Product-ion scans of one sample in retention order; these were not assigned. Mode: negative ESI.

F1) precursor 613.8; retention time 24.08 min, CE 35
<peaks>
271.4 / 1908
332.2 / 1913
416.2 / 1532
461.1 / 1289
480.1 / 7367
485.0 / 1907
505.1 / 2023
512.5 / 1622
522.8 / 9999
524.3 / 2113
529.0 / 2220
545.2 / 4089
568.1 / 1816
569.4 / 6371
593.4 / 3381
595.3 / 8900
603.9 / 6825
</peaks>

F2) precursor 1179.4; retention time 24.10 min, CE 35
<peaks>
395.4 / 3891
914.4 / 1944
1017.7 / 3169
1050.7 / 9999
1162.4 / 2949
</peaks>

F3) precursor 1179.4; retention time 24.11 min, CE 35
<peaks>
1008.6 / 453
1047.5 / 1185
1133.3 / 9999
</peaks>

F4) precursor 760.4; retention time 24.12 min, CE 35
<peaks>
229.1 / 487
242.2 / 2492
268.1 / 476
273.3 / 3454
305.3 / 402
307.2 / 1510
367.5 / 1147
374.4 / 1318
389.4 / 539
418.4 / 2751
456.6 / 428
469.3 / 1810
476.3 / 651
532.4 / 666
614.4 / 713
615.2 / 476
632.4 / 922
651.3 / 608
671.7 / 564
681.5 / 495
698.9 / 1265
699.6 / 1256
714.0 / 1431
716.8 / 1636
724.2 / 486
742.4 / 9999
743.4 / 2900
</peaks>

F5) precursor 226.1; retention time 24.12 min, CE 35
<peaks>
179.0 / 1578
180.0 / 9999
181.7 / 529
196.1 / 662
</peaks>

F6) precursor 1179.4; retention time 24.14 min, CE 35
<peaks>
549.2 / 2688
1007.7 / 9999
1016.3 / 3154
1058.5 / 1262
1088.6 / 1540
1109.6 / 1531
1133.4 / 3022
</peaks>

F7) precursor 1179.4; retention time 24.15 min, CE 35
<peaks>
1133.3 / 9999
</peaks>

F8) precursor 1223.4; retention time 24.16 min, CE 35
<peaks>
1133.3 / 9999
1134.4 / 1924
1178.6 / 515
1187.6 / 417
</peaks>

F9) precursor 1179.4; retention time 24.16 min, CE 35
<peaks>
835.5 / 524
859.8 / 405
990.7 / 893
1001.6 / 1236
1134.2 / 9999
</peaks>

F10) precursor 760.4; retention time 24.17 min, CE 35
<peaks>
224.0 / 607
229.1 / 1157
242.0 / 743
268.1 / 2199
273.3 / 9999
307.1 / 3039
323.4 / 570
340.2 / 590
374.3 / 1731
408.5 / 620
418.0 / 2193
418.7 / 846
469.4 / 2344
488.3 / 939
525.5 / 796
534.4 / 960
539.5 / 779
592.6 / 550
595.3 / 482
610.8 / 430
616.8 / 767
617.6 / 443
631.8 / 568
640.2 / 739
655.5 / 535
670.4 / 1008
698.3 / 973
702.3 / 1274
713.8 / 1069
714.9 / 1525
715.8 / 866
716.7 / 710
736.6 / 549
742.6 / 7465
743.6 / 1482
</peaks>

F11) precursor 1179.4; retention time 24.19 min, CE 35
<peaks>
596.7 / 9320
820.6 / 4084
911.9 / 1789
938.4 / 9999
1063.9 / 1846
1087.5 / 7875
1179.4 / 4824
</peaks>

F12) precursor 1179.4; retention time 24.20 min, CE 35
<peaks>
1133.3 / 9999
</peaks>

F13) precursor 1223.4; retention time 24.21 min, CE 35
<peaks>
1133.3 / 9999
1134.4 / 2512
1204.5 / 526
</peaks>

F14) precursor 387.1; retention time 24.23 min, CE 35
<peaks>
341.2 / 9999
</peaks>

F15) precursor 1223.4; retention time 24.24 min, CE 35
<peaks>
1068.7 / 446
1133.3 / 9999
1134.3 / 4523
1187.1 / 400
</peaks>

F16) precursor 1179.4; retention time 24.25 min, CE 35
<peaks>
812.3 / 623
1018.7 / 569
1110.8 / 516
1134.4 / 9999
1163.6 / 1614
</peaks>

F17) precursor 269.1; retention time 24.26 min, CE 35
<peaks>
88.9 / 4531
143.0 / 447
161.0 / 499
179.0 / 9999
251.0 / 436
</peaks>

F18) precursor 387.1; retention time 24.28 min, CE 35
<peaks>
341.1 / 9999
</peaks>

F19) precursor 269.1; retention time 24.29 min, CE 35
<peaks>
89.0 / 4091
161.0 / 723
179.0 / 9999
</peaks>

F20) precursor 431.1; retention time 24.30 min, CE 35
<peaks>
160.9 / 511
341.1 / 9999
</peaks>

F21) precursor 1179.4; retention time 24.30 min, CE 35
<peaks>
797.5 / 3718
970.3 / 5732
1093.8 / 1612
1106.3 / 2932
1134.4 / 9999
1159.0 / 5390
</peaks>

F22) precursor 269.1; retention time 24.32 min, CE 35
<peaks>
89.0 / 4514
119.0 / 412
143.0 / 418
161.0 / 548
179.0 / 9999
251.2 / 526
</peaks>

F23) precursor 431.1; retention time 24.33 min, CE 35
<peaks>
161.0 / 530
341.2 / 9999
</peaks>

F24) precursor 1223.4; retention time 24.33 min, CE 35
<peaks>
1133.3 / 9999
1134.3 / 417
</peaks>

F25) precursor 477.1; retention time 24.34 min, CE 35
<peaks>
305.2 / 1589
430.5 / 608
431.1 / 9999
433.0 / 512
</peaks>

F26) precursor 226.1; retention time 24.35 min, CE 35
<peaks>
179.2 / 2395
180.0 / 9999
181.8 / 469
196.0 / 402
208.2 / 654
</peaks>

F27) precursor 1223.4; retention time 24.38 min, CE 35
<peaks>
990.4 / 454
1133.3 / 9999
1134.4 / 1683
</peaks>

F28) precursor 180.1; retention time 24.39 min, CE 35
<peaks>
58.8 / 1330
70.9 / 1067
86.9 / 621
88.9 / 3796
90.0 / 5551
100.7 / 1301
101.9 / 2485
107.4 / 1835
108.9 / 677
112.7 / 1631
113.9 / 1296
119.4 / 7563
120.3 / 730
132.2 / 674
135.9 / 3369
136.9 / 1266
138.2 / 1656
144.0 / 9999
148.9 / 4282
150.0 / 567
162.0 / 8114
163.1 / 567
165.1 / 1307
</peaks>

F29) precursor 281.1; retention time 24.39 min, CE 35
<peaks>
179.0 / 414
191.0 / 528
235.1 / 9999
237.2 / 788
263.1 / 497
</peaks>

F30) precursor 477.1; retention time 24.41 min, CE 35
<peaks>
305.2 / 1064
431.0 / 9999
459.0 / 417
</peaks>

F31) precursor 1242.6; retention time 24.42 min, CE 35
<peaks>
900.5 / 1371
918.6 / 9999
942.6 / 1080
960.5 / 3872
1002.7 / 773
1026.6 / 495
1027.5 / 463
1044.5 / 2802
1045.6 / 1517
1062.5 / 7875
1224.6 / 1886
1225.7 / 939
</peaks>

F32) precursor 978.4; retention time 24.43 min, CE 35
<peaks>
530.4 / 9999
</peaks>

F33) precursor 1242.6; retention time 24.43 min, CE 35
<peaks>
469.2 / 473
470.5 / 416
804.6 / 492
900.5 / 1232
901.7 / 849
918.6 / 9999
919.6 / 7055
942.7 / 984
943.7 / 747
960.5 / 5283
961.6 / 2671
984.8 / 422
1003.0 / 639
1003.8 / 463
1026.7 / 539
1027.7 / 472
1044.7 / 4707
1045.6 / 3296
1046.5 / 889
1062.6 / 8612
1063.7 / 8256
1122.7 / 453
1224.8 / 2754
1225.7 / 3017
1226.7 / 463
</peaks>

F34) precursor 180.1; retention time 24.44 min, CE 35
<peaks>
88.1 / 1324
88.9 / 2015
89.9 / 3115
101.0 / 680
101.9 / 1310
113.3 / 685
114.0 / 1213
115.9 / 831
119.0 / 535
120.0 / 1028
122.1 / 1354
124.0 / 538
132.0 / 6904
135.7 / 745
137.2 / 1640
142.9 / 897
144.1 / 7099
149.4 / 420
152.0 / 1496
162.1 / 9999
165.0 / 1500
</peaks>

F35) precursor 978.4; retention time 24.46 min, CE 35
<peaks>
530.3 / 9999
</peaks>

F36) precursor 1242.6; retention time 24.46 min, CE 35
<peaks>
900.5 / 2054
901.5 / 698
918.6 / 8119
942.5 / 1242
947.9 / 508
960.6 / 4663
1002.7 / 903
1026.6 / 732
1044.6 / 3408
1045.5 / 1321
1062.6 / 9999
1224.5 / 2247
1225.5 / 1686
</peaks>

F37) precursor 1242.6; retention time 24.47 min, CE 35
<peaks>
900.6 / 1196
901.5 / 668
918.5 / 9999
919.7 / 3342
942.7 / 993
943.6 / 886
960.6 / 4741
961.7 / 1417
1044.5 / 4194
1045.7 / 2325
1062.6 / 8066
1063.6 / 4187
1224.6 / 1854
1225.6 / 1540
1226.5 / 606
</peaks>

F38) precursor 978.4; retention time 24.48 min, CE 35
<peaks>
530.4 / 9999
531.4 / 4741
</peaks>

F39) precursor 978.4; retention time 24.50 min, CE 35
<peaks>
530.4 / 9999
</peaks>

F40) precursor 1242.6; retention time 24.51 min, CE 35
<peaks>
469.2 / 444
900.5 / 1919
901.7 / 534
918.6 / 9999
942.6 / 1454
960.5 / 4299
1002.5 / 964
1026.7 / 999
1044.6 / 5029
1045.6 / 737
1062.7 / 9023
1224.5 / 2353
1225.7 / 1220
</peaks>

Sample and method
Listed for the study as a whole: food metagenome, blank sample
Mass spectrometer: LTQ-FT (Thermo Fisher Scientific)
Sample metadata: food: Lactic acid bacteria beverages; organism: food metagenome
Project: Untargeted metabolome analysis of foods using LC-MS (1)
